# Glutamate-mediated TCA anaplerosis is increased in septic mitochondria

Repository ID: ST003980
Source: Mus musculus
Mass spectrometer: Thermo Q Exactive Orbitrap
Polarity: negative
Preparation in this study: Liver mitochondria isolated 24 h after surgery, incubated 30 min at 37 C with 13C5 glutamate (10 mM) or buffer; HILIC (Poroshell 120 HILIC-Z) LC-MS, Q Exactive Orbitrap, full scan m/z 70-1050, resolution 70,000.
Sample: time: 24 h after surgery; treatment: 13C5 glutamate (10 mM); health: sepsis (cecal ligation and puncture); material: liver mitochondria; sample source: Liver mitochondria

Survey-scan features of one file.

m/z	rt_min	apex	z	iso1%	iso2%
141.017	0.78	7.0e6	-	-	-
201.026	0.90	2.1e7	1	5	14
180.088	0.94	1.8e7	1	8	1
145.099	0.94	1.1e7	1	8	-
145.099	0.96	1.3e7	1	7	-
141.017	0.96	9.0e6	1	4	1
145.099	1.00	1.1e7	-	-	-
244.168	1.04	5.5e6	1	11	-
217.004	1.10	7.0e6	1	7	1
145.062	1.35	5.5e6	-	-	-
316.118	1.36	1.2e7	1	11	1
242.081	1.36	1.1e7	1	8	1
124.008	1.37	5.7e6	1	5	10
145.062	1.38	2.4e7	1	6	1
214.049	1.38	1.7e7	1	5	1
175.073	1.38	7.6e6	1	8	1
131.047	1.38	5.4e6	1	4	1
124.008	1.39	1.3e7	1	2	5
118.051	1.39	5.5e6	1	5	-
159.078	1.40	8.3e6	1	7	-
216.100	1.40	8.2e6	1	8	-
232.095	1.41	6.1e6	1	9	1
118.051	1.41	6.0e6	1	5	-
189.089	1.42	1.0e7	1	8	1
205.084	1.42	6.1e6	1	8	-
460.169	1.45	1.5e7	1	17	-
462.130	1.45	1.1e7	1	12	-
377.087	1.45	8.5e6	1	13	32
531.206	1.45	7.5e6	1	20	-
446.153	1.45	7.3e6	1	21	-
487.180	1.45	7.0e6	1	18	-
75.916	1.46	5.2e7	-	-	-
76.028	1.47	1.5e7	-	-	-
89.024	1.47	7.0e6	1	3	-
341.110	1.49	1.0e9	1	14	2
683.226	1.49	8.8e8	1	28	8
401.131	1.49	3.3e8	1	16	3
75.916	1.49	6.2e7	-	-	-
1025.333	1.49	2.9e7	1	42	16
387.116	1.49	2.0e7	1	15	3
76.028	1.49	1.7e7	-	-	-
743.246	1.49	1.7e7	1	27	7
89.024	1.50	6.7e6	1	3	-
75.916	1.52	2.8e7	-	-	-
75.916	1.52	1.0e7	-	-	-
550.183	1.55	3.2e8	1	21	4
75.917	1.55	2.5e7	-	-	-
76.028	1.55	7.8e6	-	-	-
209.069	1.57	1.2e7	1	3	-
210.061	1.57	7.1e6	-	-	-
75.917	1.58	2.3e7	-	-	-
892.293	1.58	3.0e7	1	38	11
208.066	1.59	1.4e8	-	-	-
75.917	1.59	2.2e7	-	-	-
75.917	1.67	1.5e7	-	-	-
75.917	1.71	1.3e7	-	-	-
75.917	1.75	1.0e7	-	-	-
75.917	1.81	6.6e6	-	-	-
208.066	2.08	6.9e7	-	-	-
212.076	2.11	5.5e6	-	-	-
212.076	2.29	5.9e6	-	-	-
130.088	2.37	9.0e6	-	-	-
130.088	2.51	2.0e7	-	-	-
130.088	2.64	2.1e7	-	-	-
208.066	2.72	4.4e7	-	-	-
130.088	2.72	2.2e7	1	7	-
212.076	2.85	5.6e6	-	-	-
130.088	2.86	2.1e7	-	-	-
130.088	2.98	1.3e7	-	-	-
212.076	2.98	5.7e6	-	-	-
208.066	3.05	3.9e7	-	-	-
208.066	3.20	4.1e7	-	-	-
212.076	3.20	6.3e6	-	-	-
208.066	3.38	4.2e7	-	-	-
212.076	3.38	6.3e6	-	-	-
208.066	3.44	4.0e7	-	-	-
208.066	3.60	5.0e7	1	4	-
208.066	3.65	3.2e8	-	-	-
208.066	3.78	5.8e8	-	-	-
79.957	3.78	7.7e6	-	-	-
209.069	3.80	4.8e7	-	-	-
79.957	3.82	9.8e6	-	-	-
209.069	3.84	5.2e7	-	-	-
79.957	3.89	9.9e6	-	-	-
210.061	3.95	3.4e7	-	-	-
208.066	3.99	7.7e8	1	8	1
417.139	3.99	3.8e7	-	-	-
79.957	4.00	1.2e7	-	-	-
418.142	4.04	6.2e6	1	10	-
79.957	4.05	1.1e7	-	-	-
208.072	4.05	6.5e6	1	3	83
79.957	4.07	9.0e6	-	-	-
209.069	4.12	5.1e7	-	-	-
151.063	4.29	5.8e6	-	-	-
151.063	4.42	1.4e7	-	-	-
151.063	4.48	2.6e7	-	-	-
151.063	4.69	4.3e7	-	-	-
133.052	4.70	7.5e6	-	-	-
151.063	4.73	4.5e7	-	-	-
133.052	4.73	7.5e6	-	-	-
151.063	4.80	5.0e7	-	-	-
151.063	4.84	5.0e7	-	-	-
133.052	4.84	8.8e6	-	-	-
151.063	4.90	5.6e7	-	-	-
133.052	4.91	9.8e6	-	-	-
133.052	4.94	1.1e7	-	-	-
212.076	4.95	8.9e6	1	11	4
151.063	4.97	5.0e7	-	-	-
133.052	5.01	1.1e7	-	-	-
151.063	5.02	5.9e7	-	-	-
151.063	5.09	5.9e7	-	-	-
231.136	5.16	1.4e7	1	11	1
187.109	5.23	7.3e6	1	9	-
151.063	5.27	6.4e7	-	-	-
133.052	5.31	1.3e7	-	-	-
151.063	5.35	8.4e7	-	-	-
201.125	5.35	1.4e7	1	10	-
133.052	5.41	1.6e7	-	-	-
151.063	5.43	1.0e8	-	-	-
106.070	5.44	7.1e6	-	-	-
106.070	5.54	7.4e6	-	-	-
133.052	5.55	2.0e7	-	-	-
106.070	5.56	6.4e6	-	-	-
164.072	5.57	7.6e6	-	-	-
151.063	5.58	1.1e8	-	-	-
133.052	5.58	2.1e7	1	0	-
164.072	5.60	1.3e7	1	10	-
106.070	5.60	7.5e6	-	-	-
151.063	5.62	9.6e7	-	-	-
164.072	5.63	1.2e7	-	-	-
133.052	5.64	1.9e7	-	-	-
106.070	5.70	7.6e6	-	-	-
151.063	5.80	1.1e8	-	-	-
325.116	5.80	6.9e6	-	-	-
217.084	5.90	6.4e6	1	9	1
203.068	5.90	5.8e6	1	7	-
151.063	5.93	1.3e8	-	-	-
133.052	5.93	3.0e7	-	-	-
133.052	6.01	5.6e7	-	-	-
150.060	6.01	7.5e6	-	-	-
151.063	6.02	2.3e8	1	0	-
106.070	6.02	1.7e7	-	-	-
106.070	6.05	2.6e7	-	-	-
212.076	6.05	5.7e6	-	-	-
133.052	6.06	1.2e8	-	-	-
151.063	6.07	5.9e8	1	0	-
106.070	6.07	8.8e7	-	-	-
133.052	6.11	1.4e8	1	0	1
106.070	6.11	9.1e7	1	0	1
151.063	6.12	7.8e8	1	0	1
133.052	6.12	1.5e8	1	0	1
150.060	6.12	2.6e7	-	-	-
303.134	6.12	1.8e7	1	0	2
106.070	6.13	9.9e7	1	0	1
133.052	6.20	7.7e7	-	-	-
106.070	6.20	3.6e7	-	-	-
212.076	6.24	5.6e6	-	-	-
151.063	6.29	1.2e8	-	-	-
151.063	6.30	1.9e8	-	-	-
325.116	6.33	8.2e6	-	-	-
132.031	6.39	6.4e6	-	-	-
233.079	6.47	7.1e6	1	9	1
173.045	6.47	6.1e6	-	-	-
132.031	6.50	9.5e6	1	5	-
132.031	6.55	9.6e6	-	-	-
252.111	6.56	6.6e6	1	4	1
247.095	6.58	8.7e6	1	10	1
141.017	6.58	5.6e6	-	-	-
141.017	6.64	6.4e6	-	-	-
151.063	6.75	2.3e7	-	-	-
141.017	6.79	8.3e6	-	-	-
251.105	6.88	1.0e7	-	-	-
141.017	6.98	9.1e6	-	-	-
292.131	7.09	5.6e6	1	16	1
141.017	7.13	1.0e7	-	-	-
151.063	7.15	1.2e7	-	-	-
247.113	7.15	9.2e6	1	11	1
151.063	7.25	1.2e7	-	-	-
141.017	7.25	1.1e7	-	-	-
141.017	7.36	1.2e7	-	-	-
141.017	7.62	1.4e7	-	-	-
134.048	7.74	6.2e6	-	-	-
141.017	7.76	1.4e7	-	-	-
141.017	7.83	1.6e7	-	-	-
134.048	7.86	9.0e6	-	-	-
235.110	7.90	3.3e7	1	14	1
134.048	7.92	1.1e7	-	-	-
221.094	7.96	3.2e7	1	12	1
134.048	7.97	1.4e7	-	-	-
251.105	8.00	1.6e7	1	13	1
134.048	8.04	3.0e7	1	4	-
141.017	8.07	1.5e7	-	-	-
134.048	8.09	9.5e7	1	5	-
326.112	8.11	3.8e7	1	13	1
266.090	8.11	1.6e7	1	11	1
302.067	8.11	6.9e6	1	10	33
141.017	8.16	1.7e7	-	-	-
231.099	8.23	4.8e7	1	10	1
265.120	8.30	2.4e7	1	14	1
324.095	8.32	9.6e6	1	12	2
103.040	8.34	5.4e6	-	-	-
141.017	8.35	1.6e7	1	5	-
141.017	8.38	1.8e7	1	4	-
245.115	8.45	6.0e7	1	11	1
250.132	8.45	1.6e7	1	6	1
267.097	8.45	5.9e6	1	11	1
235.110	8.46	1.6e7	1	13	1
141.017	8.49	1.2e7	-	-	-
245.044	8.50	3.9e7	1	7	2
278.116	8.51	7.0e6	1	14	-
96.970	8.54	8.7e6	-	-	-
96.970	8.56	1.2e7	-	-	-
78.959	8.59	1.6e7	-	-	-
96.970	8.61	4.4e7	-	-	-
96.970	8.63	6.1e7	-	-	-
78.959	8.63	3.5e7	-	-	-
96.970	8.64	7.0e7	-	-	-
194.947	8.64	1.5e7	-	-	-
96.970	8.65	7.9e7	1	0	1
78.959	8.65	4.2e7	-	-	-
176.937	8.65	9.8e6	-	-	-
306.084	8.65	5.7e6	1	11	2
404.062	8.65	5.5e6	1	13	2
78.959	8.66	4.0e7	-	-	-
216.929	8.66	8.5e6	-	-	-
96.970	8.67	7.6e7	1	0	1
96.970	8.71	5.3e7	-	-	-
141.017	8.71	9.0e6	-	-	-
103.040	8.71	6.8e6	1	5	-
432.049	8.74	1.3e7	1	15	3
141.017	8.75	7.7e6	-	-	-
338.110	8.81	1.6e7	1	13	2
89.025	8.85	1.2e7	-	-	-
227.141	8.87	9.6e6	1	11	1
78.959	8.87	6.0e6	-	-	-
133.052	8.89	3.1e7	-	-	-
89.025	8.89	1.2e7	1	3	-
203.083	8.92	1.2e7	1	12	1
139.081	8.92	7.5e6	-	-	-
103.040	8.94	7.6e6	-	-	-
290.089	8.94	7.3e6	1	12	1
245.115	8.95	5.6e6	1	11	-
133.052	8.97	8.0e7	1	0	1
215.056	8.97	5.6e6	1	2	1
141.017	9.00	1.7e7	-	-	-
103.040	9.01	1.1e7	-	-	-
133.052	9.02	6.2e7	-	-	-
264.110	9.09	1.6e7	1	11	1
286.092	9.10	6.9e6	1	11	1
103.040	9.20	1.3e7	-	-	-
141.017	9.28	2.0e7	-	-	-
103.040	9.30	9.7e6	-	-	-
141.017	9.42	2.1e7	-	-	-
103.040	9.49	1.6e7	-	-	-
78.959	9.51	1.6e7	-	-	-
103.040	9.52	1.4e7	-	-	-
110.986	9.54	2.1e7	-	-	-
306.078	9.56	5.7e7	1	11	4
78.959	9.56	2.1e7	-	-	-
328.060	9.56	1.2e7	1	11	4
110.986	9.59	2.3e7	1	1	-
110.986	9.62	2.3e7	1	1	1
78.959	9.66	2.2e7	-	-	-
78.959	9.70	1.6e7	-	-	-
141.017	9.72	1.8e7	-	-	-
288.121	9.74	1.8e7	1	12	1
78.959	9.74	1.2e7	-	-	-
103.040	9.76	1.5e7	-	-	-
78.959	9.81	7.7e6	-	-	-
103.040	9.83	1.7e7	-	-	-
141.017	9.84	2.2e7	-	-	-
103.040	9.85	1.7e7	-	-	-
141.017	9.85	2.1e7	-	-	-
103.040	9.87	1.6e7	-	-	-
103.040	10.00	1.5e7	-	-	-
103.040	10.13	1.9e7	-	-	-
245.115	10.14	7.4e6	1	11	1
141.017	10.19	2.1e7	-	-	-
103.040	10.29	2.4e7	-	-	-
229.157	10.29	9.8e6	-	-	-
103.040	10.42	2.6e7	-	-	-
141.017	10.42	2.4e7	1	5	-
141.017	10.44	2.5e7	1	5	-
103.040	10.51	2.7e7	-	-	-
141.017	10.51	2.4e7	-	-	-
103.040	10.54	2.9e7	-	-	-
141.017	10.59	2.4e7	-	-	-
141.017	10.70	2.0e7	-	-	-
103.040	10.71	3.3e7	-	-	-
245.115	10.72	1.6e7	1	12	1
103.040	10.73	2.5e7	-	-	-
185.044	10.73	6.7e6	1	7	-
103.040	10.76	2.9e7	-	-	-
141.017	10.80	2.4e7	-	-	-
141.017	10.88	2.5e7	-	-	-
103.040	10.88	1.8e7	-	-	-
293.152	10.95	8.6e6	1	16	-
323.030	10.97	8.8e6	1	10	2
103.040	10.98	2.3e7	-	-	-
141.017	11.00	2.2e7	-	-	-
103.040	11.00	2.1e7	-	-	-
103.040	11.04	3.1e7	1	0	-
141.017	11.05	2.3e7	-	-	-
103.040	11.06	2.8e7	1	0	-
229.157	11.11	4.4e7	1	12	-
103.040	11.14	3.2e7	-	-	-
141.017	11.15	1.9e7	-	-	-
245.115	11.17	2.3e7	1	12	-
103.040	11.24	3.6e7	-	-	-
141.017	11.25	2.0e7	-	-	-
259.131	11.29	1.2e7	1	12	-
261.129	11.38	6.1e6	1	13	5
103.040	11.39	3.6e7	1	4	-
103.040	11.45	3.2e7	-	-	-
214.182	11.50	6.2e6	-	-	-
103.040	11.51	3.3e7	-	-	-
141.017	11.52	2.1e7	-	-	-
141.017	11.69	2.0e7	-	-	-
259.131	11.70	2.3e7	1	12	1
264.148	11.70	7.1e6	1	7	1
141.017	11.74	2.0e7	-	-	-
103.040	11.82	3.0e7	-	-	-
141.017	11.86	2.1e7	-	-	-
141.017	11.93	2.1e7	-	-	-
87.045	11.95	9.9e6	-	-	-
103.040	12.02	1.8e7	-	-	-
87.045	12.06	1.3e7	-	-	-
103.040	12.12	1.5e7	-	-	-
141.017	12.16	2.2e7	-	-	-
87.045	12.19	1.5e7	-	-	-
87.045	12.25	1.5e7	-	-	-
141.017	12.28	1.7e7	-	-	-
87.045	12.31	2.0e7	-	-	-
103.040	12.32	1.5e7	-	-	-
346.057	12.32	1.2e7	1	11	1
87.045	12.35	1.9e7	-	-	-
141.017	12.36	1.9e7	-	-	-
87.045	12.43	2.4e7	-	-	-
103.040	12.45	1.2e7	-	-	-
141.017	12.48	1.9e7	-	-	-
87.045	12.49	2.5e7	-	-	-
103.040	12.49	1.1e7	-	-	-
103.040	12.50	9.1e6	-	-	-
141.017	12.52	1.8e7	-	-	-
87.045	12.55	2.8e7	1	0	-
103.040	12.55	1.0e7	-	-	-
87.045	12.57	2.9e7	-	-	-
87.045	12.59	3.0e7	-	-	-
87.045	12.62	3.5e7	-	-	-
87.045	12.64	3.5e7	-	-	-
141.017	12.64	1.9e7	-	-	-
103.040	12.64	1.1e7	-	-	-
87.045	12.69	2.7e7	-	-	-
87.045	12.71	3.1e7	-	-	-
87.045	12.76	1.8e7	-	-	-
141.017	12.78	1.9e7	-	-	-
87.045	12.84	2.4e7	-	-	-
87.045	12.87	2.6e7	1	0	-
87.045	12.92	3.2e7	-	-	-
141.017	12.95	1.9e7	-	-	-
103.040	12.98	9.5e6	-	-	-
87.045	12.99	3.6e7	-	-	-
141.017	12.99	1.6e7	-	-	-
87.045	13.02	3.7e7	-	-	-
212.076	13.09	5.6e6	-	-	-
259.131	13.15	2.4e7	1	12	1
141.017	13.15	1.6e7	-	-	-
245.115	13.15	6.2e6	-	-	-
281.113	13.15	5.7e6	1	11	1
227.105	13.15	5.4e6	1	10	1
87.045	13.16	4.3e7	1	0	-
87.045	13.19	4.2e7	1	0	-
87.045	13.27	4.2e7	1	0	-
87.045	13.28	4.4e7	1	0	-
141.017	13.28	1.8e7	-	-	-
87.045	13.29	4.6e7	1	0	-
212.076	13.30	5.7e6	-	-	-
103.040	13.32	7.8e6	-	-	-
87.045	13.36	4.1e7	-	-	-
141.017	13.36	1.7e7	-	-	-
87.045	13.38	3.9e7	-	-	-
121.033	13.42	9.6e6	-	-	-
87.045	13.46	3.8e7	-	-	-
117.020	13.47	7.8e6	-	-	-
285.123	13.48	7.2e6	-	-	-
121.033	13.50	1.9e7	-	-	-
117.020	13.50	8.7e6	1	13	2
117.020	13.52	7.9e6	1	15	-
87.045	13.56	3.3e7	-	-	-
212.076	13.63	6.0e6	-	-	-
87.045	13.67	2.7e7	-	-	-
379.137	13.70	4.9e8	1	16	3
87.045	13.70	2.6e7	1	5	-
87.045	13.78	2.0e7	-	-	-
401.119	13.79	3.3e7	1	15	2
141.017	13.80	7.7e6	-	-	-
87.045	13.82	2.1e7	-	-	-
212.076	13.83	6.5e6	-	-	-
141.017	13.85	1.2e7	-	-	-
103.040	13.87	6.7e6	-	-	-
